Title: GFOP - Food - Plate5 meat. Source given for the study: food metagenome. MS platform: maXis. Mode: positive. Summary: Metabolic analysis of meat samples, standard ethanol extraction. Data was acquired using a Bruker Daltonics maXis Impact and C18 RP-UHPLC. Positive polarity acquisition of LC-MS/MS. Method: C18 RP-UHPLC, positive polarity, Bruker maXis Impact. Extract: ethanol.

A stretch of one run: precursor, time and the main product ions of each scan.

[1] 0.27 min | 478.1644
mz,intensity
140.0676,121
185.0419,171
203.0523,391
365.1050,999
366.1081,149

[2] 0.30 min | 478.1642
mz,intensity
132.0754,223
132.1002,51
133.0603,73
133.0781,75
134.0429,44
137.0456,273
140.0677,217
185.0401,188
203.0527,405
365.1052,999
366.1071,153

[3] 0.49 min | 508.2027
mz,intensity
120.0804,879
121.0836,87
149.0592,66
166.0860,999
167.0897,120

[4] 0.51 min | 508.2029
mz,intensity
120.0805,907
121.0833,91
149.0599,67
166.0861,999
167.0893,111

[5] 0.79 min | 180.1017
mz,intensity
99.0066,54
133.0753,58
138.0560,250
139.0623,315
162.0950,72
164.0698,80
180.1011,999

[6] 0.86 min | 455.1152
mz,intensity
145.0345,66
208.0568,48
293.0637,459
294.0705,70
455.1163,999

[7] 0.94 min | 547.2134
mz,intensity
146.0591,117
188.0710,999
189.0759,137
205.0970,359
343.1043,57

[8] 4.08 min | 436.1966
mz,intensity
84.0808,40
111.0462,52
120.0450,142
129.1006,40
159.0811,40
204.1032,47
205.0499,186
206.0555,43
218.0785,41
236.0919,999
237.0615,45
237.0972,85
254.1022,466
255.1058,60
271.0578,75
272.0594,47
338.1635,92
436.1973,123

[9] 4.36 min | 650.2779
mz,intensity
97.0287,47
110.0712,57
129.1007,42
177.0546,54
197.1278,43
253.1973,65
311.0807,129
333.0625,999
334.0640,166
335.0595,192
337.1049,917
338.0794,52
338.1103,226
339.1057,43
353.0917,48
560.2496,59
585.1358,101
650.2816,169

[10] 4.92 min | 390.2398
mz,intensity
114.0662,999
115.0696,52
137.0588,390
390.2407,188

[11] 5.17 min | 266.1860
mz,intensity
114.0662,999
115.0672,52
135.1179,42
140.1451,232
153.1314,47
182.1501,42
224.1773,66
266.1874,415

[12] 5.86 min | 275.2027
mz,intensity
115.0527,254
116.0577,48
135.0439,999
136.0463,155
143.0488,314
144.0512,46
145.0647,65
150.0557,45
159.0435,71
171.0439,227
173.0605,177
201.0548,901
202.0580,112
256.2639,46

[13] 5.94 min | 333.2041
mz,intensity
105.0329,68
135.0444,320
138.0905,75
149.0589,231
288.1593,999
289.1621,133
333.2045,64

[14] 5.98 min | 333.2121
mz,intensity
135.0439,396
138.0882,62
149.0600,126
288.1600,999
289.1632,144

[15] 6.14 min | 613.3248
mz,intensity
137.0592,999
138.0627,96
182.1537,65
286.1455,76
306.2067,174
308.1256,713
309.1297,136
328.1878,202
329.1901,44

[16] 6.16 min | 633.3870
mz,intensity
292.1457,110
320.1255,124
321.1274,42
328.1879,999
329.1938,197
331.1847,57
333.2025,679
334.1440,172
334.2075,104
335.1400,47
335.2151,196
337.1044,260
338.1035,61
338.2689,43

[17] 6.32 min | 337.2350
mz,intensity
241.1123,34
259.1229,104
260.1264,59
335.2208,83
337.2351,999

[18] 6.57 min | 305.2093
mz,intensity
91.0525,44
115.0565,66
117.0702,179
121.1006,41
137.0604,367
138.0633,44
143.0479,49
145.0645,999
146.0650,90
149.0081,41
162.0660,242
163.0751,69
175.0734,101
177.0451,41
177.0908,935
178.0925,101
203.1039,53
305.2091,293

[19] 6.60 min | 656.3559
mz,intensity
312.1590,71
331.1853,54
333.2002,100
334.1416,999
335.1444,209
335.2187,300
345.2032,688
346.2045,159
348.1541,79

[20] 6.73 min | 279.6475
mz,intensity
93.0699,44
104.1075,61
122.0360,59
124.9998,104
137.0596,999
138.0639,138
180.9588,50
184.0732,197
240.0993,77

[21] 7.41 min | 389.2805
mz,intensity
84.0804,51
112.0777,97
135.0440,820
136.0478,135
154.1208,65
222.1861,97
344.2235,999
345.2241,214
346.2257,76

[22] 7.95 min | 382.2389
mz,intensity
84.0819,87
98.0607,192
126.0933,66
131.0473,143
135.0090,46
135.0434,688
136.0485,72
157.0617,50
161.0586,124
173.0616,55
187.0739,89
283.1699,84
382.2383,999

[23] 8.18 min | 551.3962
mz,intensity
109.1040,49
131.0013,98
133.1024,63
149.0113,205
167.0228,107
184.0742,65
197.1200,373
206.1242,271
243.1441,126
263.2370,93
319.1934,132
320.1957,40
337.2052,652
337.2784,75
338.2090,157
355.2158,97
374.2583,999
374.7606,584
375.2618,109
375.7619,61
393.2366,57
549.3699,252

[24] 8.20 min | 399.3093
mz,intensity
175.0175,49
184.0756,16
231.0782,65
319.1960,30
337.2068,112
355.2119,23
399.3081,999

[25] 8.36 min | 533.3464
mz,intensity
337.2032,35
531.3273,124
533.3444,999

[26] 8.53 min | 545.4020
mz,intensity
109.1022,37
121.1001,21
155.1073,27
184.0732,107
229.1431,43
279.1592,20
319.2227,42
375.2508,31
543.3268,25
545.4026,999

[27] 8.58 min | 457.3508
mz,intensity
337.2029,57
457.3506,999

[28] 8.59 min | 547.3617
mz,intensity
137.0968,38
184.0731,74
319.2258,48
355.2517,36
545.3446,152
545.4012,363
547.3616,999

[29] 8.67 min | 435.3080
mz,intensity
435.3055,999

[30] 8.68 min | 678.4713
mz,intensity
184.0735,999
185.0772,47
675.4044,59
675.4412,57
676.4424,50
678.4692,127

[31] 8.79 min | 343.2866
mz,intensity
82.0659,44
86.0986,41
124.9991,184
184.0733,999
185.0764,42
256.2640,54
264.2692,495
265.2743,106

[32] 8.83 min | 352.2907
mz,intensity
86.0959,49
124.9995,147
184.0736,999
185.0770,63
264.2679,697
265.2717,131

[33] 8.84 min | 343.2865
mz,intensity
86.0969,43
124.9993,194
184.0730,999
185.0781,43
264.2688,692
265.2699,72

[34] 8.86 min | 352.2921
mz,intensity
125.0001,167
184.0735,999
264.2693,689
265.2719,122

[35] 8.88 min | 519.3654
mz,intensity
184.0737,286
264.2631,38
371.2667,44
516.3339,44
517.3497,185
519.3652,999

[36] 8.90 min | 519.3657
mz,intensity
184.0713,383
264.2686,49
337.2787,51
371.2580,71
375.2493,57
517.3454,78
519.3647,999

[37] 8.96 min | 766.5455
mz,intensity
184.0732,999
339.2896,102
625.5184,392
626.5231,147
627.5266,58

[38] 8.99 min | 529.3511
mz,intensity
195.1001,158
251.1286,43
335.2527,55
529.3538,999

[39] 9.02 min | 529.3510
mz,intensity
184.0738,33
529.3514,999

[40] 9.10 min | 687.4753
mz,intensity
184.0706,71
335.2222,65
337.2734,53
351.2130,60
407.2480,39
517.3492,42
684.4536,170
685.4614,884
687.4781,999

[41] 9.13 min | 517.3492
mz,intensity
181.0838,83
184.0739,117
201.1471,29
237.1113,42
264.2657,28
317.2169,26
337.2763,87
338.2756,43
371.2680,24
515.3975,25
517.3502,999

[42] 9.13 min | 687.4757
mz,intensity
184.0733,100
335.2169,43
337.2737,65
349.1992,44
353.2388,37
684.4495,107
685.4625,871
687.4795,999

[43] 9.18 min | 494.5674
mz,intensity
95.0853,54
184.0734,83
216.1331,36
477.3630,32
491.3353,39
492.5455,49
494.5662,999

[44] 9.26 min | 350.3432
mz,intensity
86.0975,43
124.9992,321
184.0440,61
184.0741,999
264.2682,789
265.2735,100

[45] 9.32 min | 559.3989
mz,intensity
257.1728,57
279.1535,57
337.2732,36
559.3962,999

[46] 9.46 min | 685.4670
mz,intensity
177.0918,34
184.0741,89
277.2129,39
337.2749,53
347.1802,80
349.1974,68
351.2177,86
352.2183,32
403.2158,31
405.2296,34
529.3569,32
683.4475,408
685.4678,999

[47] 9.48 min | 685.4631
mz,intensity
123.1253,32
184.0744,93
337.2740,41
347.1871,87
348.1853,59
349.1974,139
351.2127,32
683.4489,591
685.4642,999

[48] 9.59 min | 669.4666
mz,intensity
311.2654,25
311.2959,39
333.2061,105
334.2065,35
335.2198,28
337.2713,79
389.2261,43
666.4373,45
667.3710,33
667.4551,182
669.4686,999

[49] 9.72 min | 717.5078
mz,intensity
117.0902,74
184.0733,999
185.0778,67
337.2732,45
389.2522,74
447.2935,47
505.3385,48
563.3742,61
575.5061,366
576.5079,183
679.4600,42

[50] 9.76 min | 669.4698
mz,intensity
311.2586,30
319.2260,18
333.2031,44
334.2083,41
335.2057,17
336.2188,17
337.2717,27
389.2275,26
475.3784,17
631.4886,21
666.4595,18
667.4047,17
667.4539,62
669.4699,999

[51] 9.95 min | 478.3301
mz,intensity
478.3244,443
478.5010,999

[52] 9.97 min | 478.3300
mz,intensity
163.0145,704
478.3245,999

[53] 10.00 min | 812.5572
mz,intensity
146.9817,125
184.0734,999
185.0764,99
526.3301,43
629.4910,69
753.4836,256
754.4873,141
809.5882,75
810.5935,42
812.5560,191

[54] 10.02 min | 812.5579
mz,intensity
146.9816,100
184.0733,999
185.0763,94
629.4891,52
753.4843,207
754.4866,100
809.5880,81
810.5931,40
812.5555,131

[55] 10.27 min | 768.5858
mz,intensity
184.0734,999
185.0768,55
341.3051,96
627.5343,339
628.5391,175
629.5408,43
768.5892,83

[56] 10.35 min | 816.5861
mz,intensity
184.0732,999
185.0762,68

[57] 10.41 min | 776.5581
mz,intensity
86.0977,64
146.9816,885
184.0732,999
185.0775,73
385.2753,385
386.2762,112
392.2914,65
465.2353,50
575.5050,403
576.5087,100
597.4867,753
598.4902,215
635.5400,44
721.4783,841
722.4797,201

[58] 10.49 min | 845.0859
mz,intensity
117.0908,62
157.1034,36
157.1233,19
175.1334,17
184.0725,78
186.1271,23
233.1759,16
389.2511,42
447.2937,51
505.3333,62
506.3355,21
563.3843,55
621.4224,30
622.4213,25
679.4634,36
680.4615,23
737.4905,35
780.5530,26
795.5399,20
843.5023,21
843.5648,26
845.0836,999

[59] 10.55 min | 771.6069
mz,intensity
184.0733,999
185.0763,131
186.0781,45
203.1799,41
330.2795,53
341.3053,282
342.3084,69
627.5344,804
628.5386,465
629.5416,111
768.5814,58

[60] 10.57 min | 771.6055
mz,intensity
184.0735,999
185.0767,133
186.0778,40
203.1797,48
341.3059,233
342.3099,61
627.5346,731
628.5388,391
629.5418,94
768.5804,64
